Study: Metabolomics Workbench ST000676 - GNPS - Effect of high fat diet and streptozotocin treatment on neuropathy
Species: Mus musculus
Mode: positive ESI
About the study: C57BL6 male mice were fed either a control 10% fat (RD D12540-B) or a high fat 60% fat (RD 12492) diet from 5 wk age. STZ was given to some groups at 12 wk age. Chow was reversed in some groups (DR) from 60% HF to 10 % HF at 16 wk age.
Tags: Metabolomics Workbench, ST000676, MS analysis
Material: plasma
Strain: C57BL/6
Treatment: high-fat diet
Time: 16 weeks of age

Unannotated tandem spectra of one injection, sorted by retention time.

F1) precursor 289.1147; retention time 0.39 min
TALL (above 50% of base peak) at m/z 289.1139.
MEDIUM (15-50%) at m/z 105.0035.
SHORT (below 15%) at m/z 61.9991 87.9781 112.8955 149.0181 206.9780 207.0155 229.0808 245.1254.

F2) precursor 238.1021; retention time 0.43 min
TALL (above 50% of base peak) at m/z 238.1047.
MEDIUM (15-50%) at m/z 156.1397.
SHORT (below 15%) at m/z 59.0549 79.0594 81.0763 98.0960 136.0887 156.0413 180.0800 221.1472.

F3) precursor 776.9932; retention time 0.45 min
TALL (above 50% of base peak) at m/z 776.9958.
MEDIUM (15-50%) at m/z 268.9954 409.1705 425.1411 448.9775 515.0055 530.9762 612.9695 716.9335 716.9786.

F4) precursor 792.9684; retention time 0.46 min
TALL (above 50% of base peak) at m/z 425.1393.
MEDIUM (15-50%) at m/z 407.1206 531.0007 732.8367 732.9509 733.0370 733.1237.
SHORT (below 15%) at m/z 284.9714 733.0055 792.9672.

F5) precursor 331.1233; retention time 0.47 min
TALL (above 50% of base peak) at m/z 104.9929 271.1034 331.1254.
SHORT (below 15%) at m/z 270.2475.

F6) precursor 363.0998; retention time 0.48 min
TALL (above 50% of base peak) at m/z 136.9402.
MEDIUM (15-50%) at m/z 303.0532.
SHORT (below 15%) at m/z 114.8937 280.9482 281.0627 303.1387 346.0173.

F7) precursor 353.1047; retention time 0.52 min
TALL (above 50% of base peak) at m/z 353.1053.
MEDIUM (15-50%) at m/z 271.1015 293.0846.
SHORT (below 15%) at m/z 87.9786 104.9923 271.1327 293.1226 293.1765 311.0941 312.0708.

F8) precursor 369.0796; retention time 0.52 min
TALL (above 50% of base peak) at m/z 369.0768.
MEDIUM (15-50%) at m/z 287.1215 287.1596 301.1407.
SHORT (below 15%) at m/z 105.0696 120.9623 142.9385 211.0696 249.0809 309.1055.

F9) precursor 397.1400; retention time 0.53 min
TALL (above 50% of base peak) at m/z 397.1445.
SHORT (below 15%) at m/z 119.0865 293.0839 301.1484 327.9532 335.0726 335.1787 337.1026 362.0016 380.2641.

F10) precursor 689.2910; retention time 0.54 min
TALL (above 50% of base peak) at m/z 409.1629 425.1327.
MEDIUM (15-50%) at m/z 437.1939.
SHORT (below 15%) at m/z 243.0603 381.1709 410.1682 411.1677 438.1953 453.1646 463.1684.

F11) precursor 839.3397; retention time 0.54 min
TALL (above 50% of base peak) at m/z 425.1363 453.1673.
SHORT (below 15%) at m/z 451.7310 839.3418.

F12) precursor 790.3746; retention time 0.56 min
TALL (above 50% of base peak) at m/z 387.1794 404.2072.
MEDIUM (15-50%) at m/z 790.3788.
SHORT (below 15%) at m/z 105.0702 121.0637 267.1216 415.2135 432.2405 453.1680 454.1693.

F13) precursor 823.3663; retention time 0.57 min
TALL (above 50% of base peak) at m/z 437.1929.
MEDIUM (15-50%) at m/z 409.1617 823.3663.

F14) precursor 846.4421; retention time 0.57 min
TALL (above 50% of base peak) at m/z 415.2109 432.2372.
MEDIUM (15-50%) at m/z 846.4423.
SHORT (below 15%) at m/z 119.0851 135.0800 281.1379 295.1176 397.2010 413.8931 430.8652.

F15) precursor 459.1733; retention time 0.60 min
TALL (above 50% of base peak) at m/z 459.1714.
MEDIUM (15-50%) at m/z 119.0859 442.2081.
SHORT (below 15%) at m/z 120.0875 131.0069 135.0823 301.1483 325.1009 415.2160 442.2725.

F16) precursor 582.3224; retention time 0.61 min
TALL (above 50% of base peak) at m/z 582.3171.
MEDIUM (15-50%) at m/z 415.2114 523.2395.
SHORT (below 15%) at m/z 119.0832 168.1475 184.0721 281.1383 432.2385 437.1996 564.3083.

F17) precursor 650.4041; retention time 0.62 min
TALL (above 50% of base peak) at m/z 650.4029.
MEDIUM (15-50%) at m/z 219.1736 415.2115.
SHORT (below 15%) at m/z 119.0856 135.0796 281.1342 404.2019 432.2359 437.1937 438.2056.

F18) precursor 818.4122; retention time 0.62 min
TALL (above 50% of base peak) at m/z 415.2107 432.2368.
MEDIUM (15-50%) at m/z 387.1795 404.2056 818.4105.
SHORT (below 15%) at m/z 119.0855 135.0799 267.1222 281.1375 397.1991.

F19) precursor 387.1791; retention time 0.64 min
TALL (above 50% of base peak) at m/z 105.0708 387.1849.
MEDIUM (15-50%) at m/z 331.1314.
SHORT (below 15%) at m/z 121.0649 129.0562 147.0651 175.0146 267.1221 275.0690 281.1012.

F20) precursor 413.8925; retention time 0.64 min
TALL (above 50% of base peak) at m/z 119.0843 263.1199 397.2714.
MEDIUM (15-50%) at m/z 88.1190 133.0616 135.0795 379.3255 397.1982.
SHORT (below 15%) at m/z 111.0442 150.0699.

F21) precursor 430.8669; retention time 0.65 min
TALL (above 50% of base peak) at m/z 133.0648 297.1324.
MEDIUM (15-50%) at m/z 279.1247 414.2059.
SHORT (below 15%) at m/z 119.0874 120.0891 135.0818 151.0737 280.1280 415.2136.

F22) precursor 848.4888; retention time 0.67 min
TALL (above 50% of base peak) at m/z 415.2119 416.2159 417.2189 433.2422.
MEDIUM (15-50%) at m/z 432.2386 434.2453.
SHORT (below 15%) at m/z 119.0861 120.0893 281.1395 282.1422.

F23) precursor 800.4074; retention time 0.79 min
TALL (above 50% of base peak) at m/z 415.2109.
MEDIUM (15-50%) at m/z 369.1817 386.2091 432.2379 800.4139.
SHORT (below 15%) at m/z 119.0849 135.0805 281.1378 313.1197 397.1986.

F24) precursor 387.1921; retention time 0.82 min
TALL (above 50% of base peak) at m/z 331.1319 370.1868 387.1949.
MEDIUM (15-50%) at m/z 175.0142 314.1230.
SHORT (below 15%) at m/z 83.0498 227.0481 231.0763 275.0708 313.1197.

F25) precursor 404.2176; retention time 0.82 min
TALL (above 50% of base peak) at m/z 331.1313 387.1938.
SHORT (below 15%) at m/z 105.0699 121.0654 175.0155 227.0457 231.0801 275.0700 404.2198.

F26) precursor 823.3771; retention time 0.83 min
TALL (above 50% of base peak) at m/z 437.1945 823.3832.
MEDIUM (15-50%) at m/z 409.1747.
SHORT (below 15%) at m/z 407.1816 408.1873 438.1989 439.1944 453.1669 455.1690.

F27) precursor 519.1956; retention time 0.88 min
TALL (above 50% of base peak) at m/z 437.1928.
MEDIUM (15-50%) at m/z 459.1746 519.1960.
SHORT (below 15%) at m/z 119.0857 120.0879 184.0735 303.1207 415.2112 416.2137 502.2866.

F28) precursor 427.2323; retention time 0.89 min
TALL (above 50% of base peak) at m/z 427.2340.
MEDIUM (15-50%) at m/z 59.0629.
SHORT (below 15%) at m/z 119.0876 133.0831 262.9861 283.1738 365.1984 365.2265 410.3156 410.3295.

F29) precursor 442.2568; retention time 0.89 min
TALL (above 50% of base peak) at m/z 442.2596.
SHORT (below 15%) at m/z 119.0844 133.0633 155.0150 263.1248 263.1380 327.2815 397.2033 407.2644 425.1849.

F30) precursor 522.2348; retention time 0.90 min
TALL (above 50% of base peak) at m/z 449.1486.
MEDIUM (15-50%) at m/z 393.0838 505.2171 522.2379.
SHORT (below 15%) at m/z 260.9908 279.1581 337.0229 437.1952 460.1794 466.1803.

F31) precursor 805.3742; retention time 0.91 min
TALL (above 50% of base peak) at m/z 437.1919.
MEDIUM (15-50%) at m/z 391.1783 805.3689.
SHORT (below 15%) at m/z 407.1854 421.2117.

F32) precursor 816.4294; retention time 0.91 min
TALL (above 50% of base peak) at m/z 415.2128 816.4320.
MEDIUM (15-50%) at m/z 251.1271 385.2018 402.2250 432.2383.
SHORT (below 15%) at m/z 119.0854 133.0640 281.1398 419.1970.

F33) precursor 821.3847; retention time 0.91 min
TALL (above 50% of base peak) at m/z 407.1823 437.1934 821.3873.
SHORT (below 15%) at m/z 453.1696.

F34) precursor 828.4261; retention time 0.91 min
TALL (above 50% of base peak) at m/z 397.2008 414.2263.
MEDIUM (15-50%) at m/z 415.2119 432.2407 828.4291.
SHORT (below 15%) at m/z 119.0861 263.1300 437.1964 438.1937 460.2672.

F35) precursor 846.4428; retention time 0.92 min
TALL (above 50% of base peak) at m/z 415.2118.
MEDIUM (15-50%) at m/z 432.2383 846.4439.
SHORT (below 15%) at m/z 119.0858 135.0802 281.1367 295.1213 397.2011.

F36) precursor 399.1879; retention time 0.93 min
TALL (above 50% of base peak) at m/z 343.1306.
MEDIUM (15-50%) at m/z 119.0855 287.0681.
SHORT (below 15%) at m/z 83.0506 129.0682 175.0134 227.0466 235.1474 283.1101 317.1182.

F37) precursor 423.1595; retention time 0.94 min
TALL (above 50% of base peak) at m/z 423.1573.
SHORT (below 15%) at m/z 175.0146 293.0297 294.0332 349.0959 350.1008 377.1492 388.2408 405.1556 406.1607.

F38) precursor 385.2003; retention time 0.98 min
TALL (above 50% of base peak) at m/z 133.0641 251.1247.
MEDIUM (15-50%) at m/z 385.1976.
SHORT (below 15%) at m/z 105.0728 151.0713 233.1133 235.1326 353.1897 367.1918 367.2740.

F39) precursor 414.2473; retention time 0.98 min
TALL (above 50% of base peak) at m/z 119.0858 397.2025.
MEDIUM (15-50%) at m/z 135.0805 263.1284.
SHORT (below 15%) at m/z 107.0860 129.0553 133.0646 159.1172 217.1242 247.1340.

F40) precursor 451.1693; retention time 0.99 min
TALL (above 50% of base peak) at m/z 434.1814 451.1659.
MEDIUM (15-50%) at m/z 395.1021.
SHORT (below 15%) at m/z 119.0854 120.0893 331.1288 339.0321 377.0964 387.1895 433.1707.

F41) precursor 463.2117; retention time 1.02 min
TALL (above 50% of base peak) at m/z 463.2090.
SHORT (below 15%) at m/z 59.0623 119.0906 227.0244 301.1435 342.0270 422.1685 422.1917 445.3056 446.1308.

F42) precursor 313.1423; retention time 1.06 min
TALL (above 50% of base peak) at m/z 91.0551 149.0227 313.1454.
MEDIUM (15-50%) at m/z 205.0857.
SHORT (below 15%) at m/z 215.1405 239.0668 271.9543 278.2161 295.2215 296.2587.

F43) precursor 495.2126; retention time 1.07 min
TALL (above 50% of base peak) at m/z 184.0731 495.2126.
MEDIUM (15-50%) at m/z 185.0765 477.3150.
SHORT (below 15%) at m/z 86.0976 104.1065 125.0005 312.2628 418.2506 435.1695.

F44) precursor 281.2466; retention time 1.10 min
TALL (above 50% of base peak) at m/z 149.0232 150.0267 151.0282.
MEDIUM (15-50%) at m/z 207.0909 281.2475.
SHORT (below 15%) at m/z 57.0717 107.0869 180.9763 206.0893 263.2430.

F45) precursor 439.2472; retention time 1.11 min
TALL (above 50% of base peak) at m/z 119.0854 261.1116 439.2536.
MEDIUM (15-50%) at m/z 337.2116.
SHORT (below 15%) at m/z 111.0431 133.0610 263.1266 338.2154 350.2845 422.1878.

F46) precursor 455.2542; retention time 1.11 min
TALL (above 50% of base peak) at m/z 455.2539.
MEDIUM (15-50%) at m/z 59.0626.
SHORT (below 15%) at m/z 119.0920 263.1300 397.2122 411.1581 438.2339.

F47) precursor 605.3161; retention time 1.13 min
TALL (above 50% of base peak) at m/z 605.3224.
MEDIUM (15-50%) at m/z 518.3278 547.3509.
SHORT (below 15%) at m/z 184.0735 185.0761 263.1691 264.1688 419.1786 574.3000 574.7990.

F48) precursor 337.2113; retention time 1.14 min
TALL (above 50% of base peak) at m/z 59.0627 337.2100.
SHORT (below 15%) at m/z 59.0827 119.0903 133.0656 159.1132 159.1258 187.1123 256.9611 279.0952.

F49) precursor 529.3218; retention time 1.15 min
TALL (above 50% of base peak) at m/z 529.3160.
MEDIUM (15-50%) at m/z 388.2765 512.3994.
SHORT (below 15%) at m/z 59.0631 386.2874 387.2818 388.2986 470.2245 512.3776 516.2922.

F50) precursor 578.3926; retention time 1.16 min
TALL (above 50% of base peak) at m/z 520.3406.
MEDIUM (15-50%) at m/z 184.0733 578.3929.
SHORT (below 15%) at m/z 502.3286 507.2526 566.3168.

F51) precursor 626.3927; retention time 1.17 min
TALL (above 50% of base peak) at m/z 568.3399.
SHORT (below 15%) at m/z 104.1073 184.0730 550.3290 626.3948.

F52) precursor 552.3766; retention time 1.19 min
TALL (above 50% of base peak) at m/z 494.3260.
MEDIUM (15-50%) at m/z 552.3750.
SHORT (below 15%) at m/z 104.1060 184.0737 476.3171 535.2505.

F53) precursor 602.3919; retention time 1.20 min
TALL (above 50% of base peak) at m/z 544.3399.
MEDIUM (15-50%) at m/z 184.0729 602.3942.
SHORT (below 15%) at m/z 104.1073 526.3292.

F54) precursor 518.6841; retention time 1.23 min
TALL (above 50% of base peak) at m/z 184.0739.
MEDIUM (15-50%) at m/z 104.1072 500.3114.
SHORT (below 15%) at m/z 119.0835 415.2086 416.2143 427.2209 459.2285 501.2730 501.3197.

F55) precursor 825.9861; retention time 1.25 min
TALL (above 50% of base peak) at m/z 542.3177 566.3200 825.9829.
MEDIUM (15-50%) at m/z 483.2502 543.3290 568.3397 590.3252.
SHORT (below 15%) at m/z 507.2487 520.3495 567.3264.

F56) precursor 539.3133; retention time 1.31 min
TALL (above 50% of base peak) at m/z 539.3115.
SHORT (below 15%) at m/z 104.1069 184.0691 240.0979 319.1937 337.2766 455.1884 502.3291 503.3407 509.7755.

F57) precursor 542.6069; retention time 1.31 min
TALL (above 50% of base peak) at m/z 483.2480.
SHORT (below 15%) at m/z 86.0977 104.1074 146.9821 337.2734 359.2576 439.2226 484.2500 503.1829 540.6002.

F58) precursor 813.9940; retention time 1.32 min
TALL (above 50% of base peak) at m/z 542.3179.
MEDIUM (15-50%) at m/z 483.2454 520.3420 544.3393 566.3214.
SHORT (below 15%) at m/z 104.1088 507.2451 543.3238 567.3174 568.3422.

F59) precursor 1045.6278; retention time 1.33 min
TALL (above 50% of base peak) at m/z 520.3396 1045.6266.
MEDIUM (15-50%) at m/z 544.3398.
SHORT (below 15%) at m/z 184.0730 502.3285 526.3331 568.3382.

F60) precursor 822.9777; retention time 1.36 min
TALL (above 50% of base peak) at m/z 822.9785.
SHORT (below 15%) at m/z 104.1072 502.3202 520.3431 526.3268 544.3304 551.3070 563.3124 563.8255 805.5608.

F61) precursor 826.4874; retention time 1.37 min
TALL (above 50% of base peak) at m/z 542.3201 566.3219 826.4816.
MEDIUM (15-50%) at m/z 483.2439 507.2532 543.3190 544.3382 567.3223 568.3356 590.3193.

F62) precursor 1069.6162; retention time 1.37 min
TALL (above 50% of base peak) at m/z 544.3392 1069.6293.
MEDIUM (15-50%) at m/z 568.3377.
SHORT (below 15%) at m/z 184.0728 520.3411 526.3308 542.3216 543.3229.

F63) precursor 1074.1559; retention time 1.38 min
TALL (above 50% of base peak) at m/z 1074.1456.
MEDIUM (15-50%) at m/z 520.3416 542.3218 1061.6586 1062.6622 1063.6774.
SHORT (below 15%) at m/z 543.3262 544.3397 566.3230 1039.6758.

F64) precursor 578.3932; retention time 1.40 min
TALL (above 50% of base peak) at m/z 520.3395.
SHORT (below 15%) at m/z 104.1076 184.0736 502.3288 578.3923.

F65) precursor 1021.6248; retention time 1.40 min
TALL (above 50% of base peak) at m/z 520.3393 1021.6266.
SHORT (below 15%) at m/z 184.0716 496.3385 502.3281 544.3367.

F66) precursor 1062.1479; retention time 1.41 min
TALL (above 50% of base peak) at m/z 542.3197 543.3243 1062.1464.
MEDIUM (15-50%) at m/z 483.2464 520.3380.
SHORT (below 15%) at m/z 484.2519 521.3433 566.3192 1038.6519 1039.6765.

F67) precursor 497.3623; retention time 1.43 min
TALL (above 50% of base peak) at m/z 184.0730.
MEDIUM (15-50%) at m/z 185.0760.
SHORT (below 15%) at m/z 86.0975 124.9984 314.2750 479.3316.

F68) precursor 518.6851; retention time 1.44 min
TALL (above 50% of base peak) at m/z 459.2484.
MEDIUM (15-50%) at m/z 146.9811 313.2733.
SHORT (below 15%) at m/z 86.0964 184.0728 257.2458 314.2767 455.1878 460.2492 516.6683.

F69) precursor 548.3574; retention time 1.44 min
TALL (above 50% of base peak) at m/z 548.3613.
MEDIUM (15-50%) at m/z 184.0727 505.2346.
SHORT (below 15%) at m/z 104.1052 185.0754 186.0776 425.2697 487.2155 530.3541 531.1838.

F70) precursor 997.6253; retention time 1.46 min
TALL (above 50% of base peak) at m/z 496.3405 520.3399 997.6290.
SHORT (below 15%) at m/z 184.0730 478.3252 494.7490 502.3326 518.3177 542.3206 994.4399.

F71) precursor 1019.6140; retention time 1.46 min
TALL (above 50% of base peak) at m/z 1019.6036.
MEDIUM (15-50%) at m/z 518.3192 542.3198.
SHORT (below 15%) at m/z 104.1078 459.2451 483.2481 496.3481 520.3340 566.3170.

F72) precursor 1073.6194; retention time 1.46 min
TALL (above 50% of base peak) at m/z 542.3167 1015.6702.
MEDIUM (15-50%) at m/z 520.3307 546.3516 548.2727 1061.6473.
SHORT (below 15%) at m/z 518.3120 543.3168 568.3403 571.3568.

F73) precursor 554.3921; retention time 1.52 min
TALL (above 50% of base peak) at m/z 496.3394.
MEDIUM (15-50%) at m/z 184.0735.
SHORT (below 15%) at m/z 104.1074 478.3294 554.3934.

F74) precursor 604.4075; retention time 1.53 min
TALL (above 50% of base peak) at m/z 546.3558.
MEDIUM (15-50%) at m/z 604.4072.
SHORT (below 15%) at m/z 104.1078 184.0736 528.3437.

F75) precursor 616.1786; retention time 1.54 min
TALL (above 50% of base peak) at m/z 616.1780.
SHORT (below 15%) at m/z 262.0816 459.2473 475.2286 496.3358 498.1491 513.1863 518.3207 534.2917 557.1630.

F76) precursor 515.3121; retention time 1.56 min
TALL (above 50% of base peak) at m/z 515.3130.
SHORT (below 15%) at m/z 104.1074 162.9459 240.0997 313.2744 431.1895 478.2620 478.3289 479.3300 485.7765.

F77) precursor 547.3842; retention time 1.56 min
TALL (above 50% of base peak) at m/z 184.0732 529.3478.
MEDIUM (15-50%) at m/z 104.1076 185.0762.
SHORT (below 15%) at m/z 86.0977 105.1101 124.9990 364.2937 545.6183.

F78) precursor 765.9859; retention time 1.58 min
TALL (above 50% of base peak) at m/z 518.3221.
MEDIUM (15-50%) at m/z 459.2485 765.9824.
SHORT (below 15%) at m/z 104.1071 460.2500 496.3370 519.3250.

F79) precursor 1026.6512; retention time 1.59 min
TALL (above 50% of base peak) at m/z 1013.6458 1026.6603.
MEDIUM (15-50%) at m/z 518.3204.
SHORT (below 15%) at m/z 459.2531 496.3370 519.3309 544.3426 991.6762 1014.6609 1015.6791.

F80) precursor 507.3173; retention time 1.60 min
TALL (above 50% of base peak) at m/z 496.3406.
MEDIUM (15-50%) at m/z 459.2488.
SHORT (below 15%) at m/z 86.0962 104.1064 184.0723 313.2703 460.2551 462.2956 478.3289 497.3462.

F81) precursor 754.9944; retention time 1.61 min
TALL (above 50% of base peak) at m/z 496.3401 518.3227.
MEDIUM (15-50%) at m/z 754.9973.
SHORT (below 15%) at m/z 104.1074 184.0721 459.2487 478.3271 497.3466 519.3260.

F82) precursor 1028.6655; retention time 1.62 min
TALL (above 50% of base peak) at m/z 1028.6659.
MEDIUM (15-50%) at m/z 496.3409 1014.6652.
SHORT (below 15%) at m/z 518.3216 519.3193 991.6823 992.6818 993.6752 1013.6567 1015.6603.

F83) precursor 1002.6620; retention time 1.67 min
TALL (above 50% of base peak) at m/z 991.6721 1002.6582.
MEDIUM (15-50%) at m/z 496.3385 992.6766.
SHORT (below 15%) at m/z 459.2507 478.3283 497.3426 518.3190 519.3240 599.4393.

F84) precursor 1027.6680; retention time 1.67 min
TALL (above 50% of base peak) at m/z 1027.6655.
MEDIUM (15-50%) at m/z 518.3202 1013.6544 1014.6577 1015.6541.
SHORT (below 15%) at m/z 496.3397 519.3236 544.3347 545.3391 991.6840.

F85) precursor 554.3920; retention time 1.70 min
TALL (above 50% of base peak) at m/z 496.3399.
SHORT (below 15%) at m/z 104.1072 184.0730 478.3297 554.3939.

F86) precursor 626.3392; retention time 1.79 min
TALL (above 50% of base peak) at m/z 544.3372 626.3369.
MEDIUM (15-50%) at m/z 463.2200 485.2634.
SHORT (below 15%) at m/z 104.1077 184.0728 566.3207 568.3425 608.3549 609.2417.

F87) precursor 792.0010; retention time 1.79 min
TALL (above 50% of base peak) at m/z 518.3208 544.3408.
MEDIUM (15-50%) at m/z 485.2612 591.3640 592.3625 792.0040.
SHORT (below 15%) at m/z 133.0854 459.2475 545.3535 593.3616.

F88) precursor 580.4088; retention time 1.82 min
TALL (above 50% of base peak) at m/z 522.3559.
SHORT (below 15%) at m/z 104.1083 184.0733 504.3465 580.4094.

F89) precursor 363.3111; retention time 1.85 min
TALL (above 50% of base peak) at m/z 195.1208 281.1779 363.3154.
MEDIUM (15-50%) at m/z 89.0628 303.2212 328.2548 346.2770.
SHORT (below 15%) at m/z 59.0677 133.0886 299.1888.

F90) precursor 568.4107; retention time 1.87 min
TALL (above 50% of base peak) at m/z 510.3558.
MEDIUM (15-50%) at m/z 184.0730.
SHORT (below 15%) at m/z 104.1068 492.3460 509.2651 550.3282 568.4085.

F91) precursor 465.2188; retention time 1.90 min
TALL (above 50% of base peak) at m/z 235.1477 331.1466.
MEDIUM (15-50%) at m/z 220.1245 237.1642 465.2220.
SHORT (below 15%) at m/z 119.0846 197.0716 223.1487 281.1112 313.1375.

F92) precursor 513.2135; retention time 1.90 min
TALL (above 50% of base peak) at m/z 457.1524.
MEDIUM (15-50%) at m/z 513.2143.
SHORT (below 15%) at m/z 184.0729 185.0757 186.0771 187.0834 250.9851 393.1765 495.3550.

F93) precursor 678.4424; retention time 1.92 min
TALL (above 50% of base peak) at m/z 618.1841 678.4342.
MEDIUM (15-50%) at m/z 620.3925.
SHORT (below 15%) at m/z 184.0713 532.3366 538.3347 544.3427 598.4905 617.1793 619.2983.

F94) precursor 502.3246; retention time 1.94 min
TALL (above 50% of base peak) at m/z 502.3194.
MEDIUM (15-50%) at m/z 443.2536 459.2475.
SHORT (below 15%) at m/z 104.1069 339.2829 361.2722 405.3616 441.2358 461.2317 485.2768.

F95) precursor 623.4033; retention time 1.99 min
TALL (above 50% of base peak) at m/z 623.4091.
MEDIUM (15-50%) at m/z 184.0743.
SHORT (below 15%) at m/z 104.1050 185.0755 448.1703 492.3348 507.2401 507.2666 533.3356 563.2852.

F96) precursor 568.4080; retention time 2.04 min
TALL (above 50% of base peak) at m/z 510.3555.
MEDIUM (15-50%) at m/z 568.4084.
SHORT (below 15%) at m/z 104.1069 184.0730 492.3445.

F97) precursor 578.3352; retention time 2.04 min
TALL (above 50% of base peak) at m/z 578.3351.
MEDIUM (15-50%) at m/z 520.3408.
SHORT (below 15%) at m/z 88.1119 184.0683 279.1591 449.1534 519.3078 522.3475 533.2859 548.2977.

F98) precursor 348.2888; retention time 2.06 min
TALL (above 50% of base peak) at m/z 348.2923.
MEDIUM (15-50%) at m/z 313.2735 331.0105 331.2777.
SHORT (below 15%) at m/z 98.9854 113.0596 252.9898 254.9975 307.1977 331.1587.

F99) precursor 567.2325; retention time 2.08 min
TALL (above 50% of base peak) at m/z 59.0624 509.3833.
MEDIUM (15-50%) at m/z 447.2812 508.2803 508.3889 526.2238 526.2601.
SHORT (below 15%) at m/z 507.2512 507.2845 507.3266.

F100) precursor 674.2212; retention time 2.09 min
TALL (above 50% of base peak) at m/z 614.1838 616.1762.
MEDIUM (15-50%) at m/z 144.1146 184.0729 614.3325.
SHORT (below 15%) at m/z 143.1173 143.1548 509.1831 615.3240 672.0925.

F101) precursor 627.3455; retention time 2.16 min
TALL (above 50% of base peak) at m/z 627.3469.
MEDIUM (15-50%) at m/z 97.0767.
SHORT (below 15%) at m/z 139.1252 301.1443 526.3942 531.2728 546.3600 567.3140 569.3488 610.2799.

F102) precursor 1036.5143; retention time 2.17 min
TALL (above 50% of base peak) at m/z 531.2750 548.3011.
MEDIUM (15-50%) at m/z 1036.5115.
SHORT (below 15%) at m/z 119.0857 263.1276 307.1179 397.1999 411.1796 489.2201 547.2718.

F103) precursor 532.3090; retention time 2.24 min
TALL (above 50% of base peak) at m/z 119.0851 473.2650.
MEDIUM (15-50%) at m/z 120.0877 133.0642 398.2043 412.1839.
SHORT (below 15%) at m/z 134.0669 263.1265 308.1228 397.2004.

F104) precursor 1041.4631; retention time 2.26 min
TALL (above 50% of base peak) at m/z 553.2564 1041.4652.
MEDIUM (15-50%) at m/z 546.3504.
SHORT (below 15%) at m/z 104.1068 487.2761 510.3539 511.3532 518.3181 547.3530 981.5773.

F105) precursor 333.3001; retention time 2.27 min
TALL (above 50% of base peak) at m/z 151.1003 316.1869.
MEDIUM (15-50%) at m/z 232.0957 232.1775 273.1464.
SHORT (below 15%) at m/z 89.0630 150.0601 315.1894.

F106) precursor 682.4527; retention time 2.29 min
TALL (above 50% of base peak) at m/z 554.3356 622.3364 682.4536.
SHORT (below 15%) at m/z 104.1069 543.3440 546.3539 554.8394 562.3227 605.1891 623.3400.

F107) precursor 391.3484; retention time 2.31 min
TALL (above 50% of base peak) at m/z 149.0231.
SHORT (below 15%) at m/z 57.0742 59.0636 71.0885 113.1332 121.0299 167.0340 279.1572 331.1344 351.2021.

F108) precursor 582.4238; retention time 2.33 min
TALL (above 50% of base peak) at m/z 524.3715.
SHORT (below 15%) at m/z 104.1079 184.0734 506.3618 522.7030 582.4258.

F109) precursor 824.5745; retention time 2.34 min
TALL (above 50% of base peak) at m/z 546.3536 824.5728.
SHORT (below 15%) at m/z 104.1067 465.2349 487.2824 509.2754 524.3837 568.3384 821.9441.

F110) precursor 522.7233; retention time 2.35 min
TALL (above 50% of base peak) at m/z 184.0732.
MEDIUM (15-50%) at m/z 104.1068 504.3448.
SHORT (below 15%) at m/z 60.0892 86.1010 125.0009 339.3028 364.2553 505.3260 506.3535.

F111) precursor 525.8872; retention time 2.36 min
TALL (above 50% of base peak) at m/z 184.0737.
MEDIUM (15-50%) at m/z 104.1079 185.0764 507.3648 508.3678.
SHORT (below 15%) at m/z 86.0977 105.1104 125.0001 186.0774 342.3100.

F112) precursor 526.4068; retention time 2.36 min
TALL (above 50% of base peak) at m/z 184.0737 185.0763 508.3674.
MEDIUM (15-50%) at m/z 104.1080 186.0776.
SHORT (below 15%) at m/z 86.0978 105.1109 124.9995 343.3115 524.7053.

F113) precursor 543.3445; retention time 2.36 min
TALL (above 50% of base peak) at m/z 543.3448.
SHORT (below 15%) at m/z 104.1077 240.0985 341.3043 447.2198 459.2178 506.2920 506.3618 507.3680 513.8123.

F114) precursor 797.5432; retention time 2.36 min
TALL (above 50% of base peak) at m/z 524.3703 546.3522 547.3545.
MEDIUM (15-50%) at m/z 487.2822 525.3754 797.5324.
SHORT (below 15%) at m/z 184.0740 488.2895 506.3638 507.3685.

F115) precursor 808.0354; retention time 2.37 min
TALL (above 50% of base peak) at m/z 546.3538.
MEDIUM (15-50%) at m/z 487.2762 808.0364.
SHORT (below 15%) at m/z 104.1077 488.2817 547.3561.

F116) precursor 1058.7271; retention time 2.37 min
TALL (above 50% of base peak) at m/z 1047.7379 1058.7242.
MEDIUM (15-50%) at m/z 524.3720 1048.7469.
SHORT (below 15%) at m/z 487.2851 506.3587 525.3804 546.3547 547.3575 627.4793.

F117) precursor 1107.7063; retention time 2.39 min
TALL (above 50% of base peak) at m/z 1049.7443.
MEDIUM (15-50%) at m/z 1107.7101.
SHORT (below 15%) at m/z 524.3752 525.3708 546.3553 1047.7467 1048.7389 1069.7172 1077.6997 1078.2196.

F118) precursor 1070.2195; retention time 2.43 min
TALL (above 50% of base peak) at m/z 546.3532 547.3570 1070.2189.
MEDIUM (15-50%) at m/z 487.2796.
SHORT (below 15%) at m/z 104.1071 488.2817 538.3871 627.4686 628.4736 1067.3014.
